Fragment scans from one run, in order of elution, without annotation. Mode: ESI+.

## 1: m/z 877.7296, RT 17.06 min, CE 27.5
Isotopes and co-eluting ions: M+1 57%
strong (>30%): 877.719 184.074 133.917 98.028 91.954 91.948 88.950 81.070

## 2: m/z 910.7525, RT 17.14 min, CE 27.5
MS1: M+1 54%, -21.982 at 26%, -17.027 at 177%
strong (>30%): 601.932 303.100 289.178 180.185 176.136 135.021 109.101 95.086 91.951 71.086 65.063

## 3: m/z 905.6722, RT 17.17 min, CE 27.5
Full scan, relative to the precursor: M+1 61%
strong (>30%): 778.615 654.618
medium (5-30%): 837.677 451.424 184.075 146.983 137.856 91.949 86.097

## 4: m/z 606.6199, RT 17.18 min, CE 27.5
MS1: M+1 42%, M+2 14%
strong (>30%): 606.620
medium (5-30%): 340.359 284.295 205.196 182.999 175.858 116.076 91.955 91.948 86.092 62.921

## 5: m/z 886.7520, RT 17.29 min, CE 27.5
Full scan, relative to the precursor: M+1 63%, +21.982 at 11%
strong (>30%): 91.952
medium (5-30%): 758.981 507.225 400.855 378.874 285.116 237.857 215.033 185.801 159.012 129.828

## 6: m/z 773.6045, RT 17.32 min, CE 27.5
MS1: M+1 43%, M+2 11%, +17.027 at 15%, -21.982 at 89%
strong (>30%): 773.610 91.950
medium (5-30%): 752.029 611.170 206.150 184.074 176.079 56.083

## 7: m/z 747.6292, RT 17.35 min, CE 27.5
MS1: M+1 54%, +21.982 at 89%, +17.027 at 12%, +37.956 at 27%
strong (>30%): 233.118 91.953
medium (5-30%): 634.098 330.784 232.739 219.175 90.019 71.012

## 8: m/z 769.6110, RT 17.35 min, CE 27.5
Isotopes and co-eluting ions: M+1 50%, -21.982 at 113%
strong (>30%): 769.614
medium (5-30%): 501.600 403.740 273.738 271.851 220.215 91.953

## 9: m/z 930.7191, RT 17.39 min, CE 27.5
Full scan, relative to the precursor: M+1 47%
strong (>30%): 861.698 647.513 226.953 91.949
medium (5-30%): 377.235 175.849

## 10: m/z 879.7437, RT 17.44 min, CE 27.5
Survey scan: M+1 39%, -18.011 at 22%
strong (>30%): 599.499 184.075 91.953 81.070
medium (5-30%): 531.592 402.349 316.793 283.772 223.059

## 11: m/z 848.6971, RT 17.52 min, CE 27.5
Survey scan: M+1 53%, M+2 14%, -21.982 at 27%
strong (>30%): 848.700
medium (5-30%): 184.075 91.955 91.950
weak (<5%): 788.615 386.904 343.285 187.897 96.087 80.110

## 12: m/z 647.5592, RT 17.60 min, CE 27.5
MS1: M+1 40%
strong (>30%): 647.561
medium (5-30%): 268.870 118.894 91.950

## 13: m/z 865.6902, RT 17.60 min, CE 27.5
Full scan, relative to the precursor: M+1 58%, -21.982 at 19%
strong (>30%): 865.684 609.446 91.952
medium (5-30%): 585.453 291.194 277.273 230.938 188.883 184.074 118.886

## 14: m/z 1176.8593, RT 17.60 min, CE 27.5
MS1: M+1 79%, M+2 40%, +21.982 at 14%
strong (>30%): 184.074
medium (5-30%): 1119.245 862.342 779.435 138.175 91.953 86.097
weak (<5%): 307.953

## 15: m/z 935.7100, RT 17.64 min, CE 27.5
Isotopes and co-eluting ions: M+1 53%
strong (>30%): 128.082 91.955 91.949
medium (5-30%): 192.027 73.029

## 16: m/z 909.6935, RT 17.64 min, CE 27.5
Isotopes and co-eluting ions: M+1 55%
strong (>30%): 909.695 533.915 184.074 91.953
medium (5-30%): 465.527 191.802 94.920

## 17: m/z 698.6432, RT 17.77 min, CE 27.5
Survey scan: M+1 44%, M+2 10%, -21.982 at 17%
strong (>30%): 698.645
medium (5-30%): 589.354 348.298 339.191 203.003 152.135 127.089 91.955 91.949 90.067 89.888

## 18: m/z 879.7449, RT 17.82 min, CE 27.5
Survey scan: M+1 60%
strong (>30%): 879.737 753.611 627.929 619.073 598.010 597.490 523.448 339.290 184.074 135.117 121.102 109.102 95.086 91.954 91.948 83.086 81.070 69.070 67.055
medium (5-30%): 378.075 137.133 123.117 119.108 70.929

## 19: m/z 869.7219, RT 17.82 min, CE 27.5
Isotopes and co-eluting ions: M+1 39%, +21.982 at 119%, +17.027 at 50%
strong (>30%): 869.722 179.145
medium (5-30%): 655.452 589.490 575.503 472.317 466.677 451.965 321.245 277.218 184.074 133.082 126.163 121.881 91.955 91.949 81.070

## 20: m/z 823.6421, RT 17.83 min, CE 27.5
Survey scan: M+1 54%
strong (>30%): 823.640 91.952
medium (5-30%): 448.297 181.130 174.798 91.947

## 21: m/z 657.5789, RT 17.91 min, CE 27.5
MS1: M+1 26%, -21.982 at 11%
strong (>30%): 657.578 415.306 368.282 248.052 91.949
medium (5-30%): 102.072 96.999 73.089 70.006

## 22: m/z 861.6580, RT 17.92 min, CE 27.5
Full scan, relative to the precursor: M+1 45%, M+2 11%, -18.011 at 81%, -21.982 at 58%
strong (>30%): 861.656 858.365 382.697 289.178 273.952 124.951 91.952

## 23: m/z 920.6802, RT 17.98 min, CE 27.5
strong (>30%): 872.905 723.218 384.113 355.687 320.799 182.052 168.064 91.955 91.949

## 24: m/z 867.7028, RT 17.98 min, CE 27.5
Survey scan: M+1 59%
strong (>30%): 867.710 91.953
medium (5-30%): 855.525 611.467 270.162 149.168 145.057 67.059

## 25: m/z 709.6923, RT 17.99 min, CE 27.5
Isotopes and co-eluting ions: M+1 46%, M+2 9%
strong (>30%): 667.547 153.883 91.949 60.056 59.061
medium (5-30%): 58.050

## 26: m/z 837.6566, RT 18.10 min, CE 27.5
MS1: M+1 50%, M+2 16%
strong (>30%): 837.661
medium (5-30%): 654.611 441.283 93.073 91.953
weak (<5%): 828.041 737.281 108.916 86.096 61.949

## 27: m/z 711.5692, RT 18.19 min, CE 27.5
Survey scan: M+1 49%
strong (>30%): 711.570 343.225 325.214 91.954
medium (5-30%): 679.974 327.230 304.005 198.925 197.040 91.947 71.921 55.041 53.992

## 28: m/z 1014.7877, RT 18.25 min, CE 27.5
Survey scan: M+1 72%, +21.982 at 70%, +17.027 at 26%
strong (>30%): 310.311 282.280
medium (5-30%): 613.956 449.215 279.267 168.214 146.973 131.875 104.985 91.954 74.017

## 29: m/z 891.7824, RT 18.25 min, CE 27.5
strong (>30%): 677.477 611.466 367.312 361.227 317.212 312.660 301.340 161.134 133.102 121.102 119.086 109.102 107.086 97.102 95.086 93.071 91.954 91.054 81.070 69.071 67.055

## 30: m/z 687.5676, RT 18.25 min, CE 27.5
strong (>30%): 550.918 319.225 301.215 297.247 91.954 91.948
medium (5-30%): 309.994 134.155 87.064 68.973

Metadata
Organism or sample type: Mus musculus
Acquired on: Thermo Q Exactive Orbitrap
Material: blood plasma
Treatment: dimethyl fumarate
Medium: control diet
Sample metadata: sample source: Plasma; diet: ctrl; chromatography: Reversed phase; Thermo Acclaim C30 (150 x 2.1mm,3um)
Title: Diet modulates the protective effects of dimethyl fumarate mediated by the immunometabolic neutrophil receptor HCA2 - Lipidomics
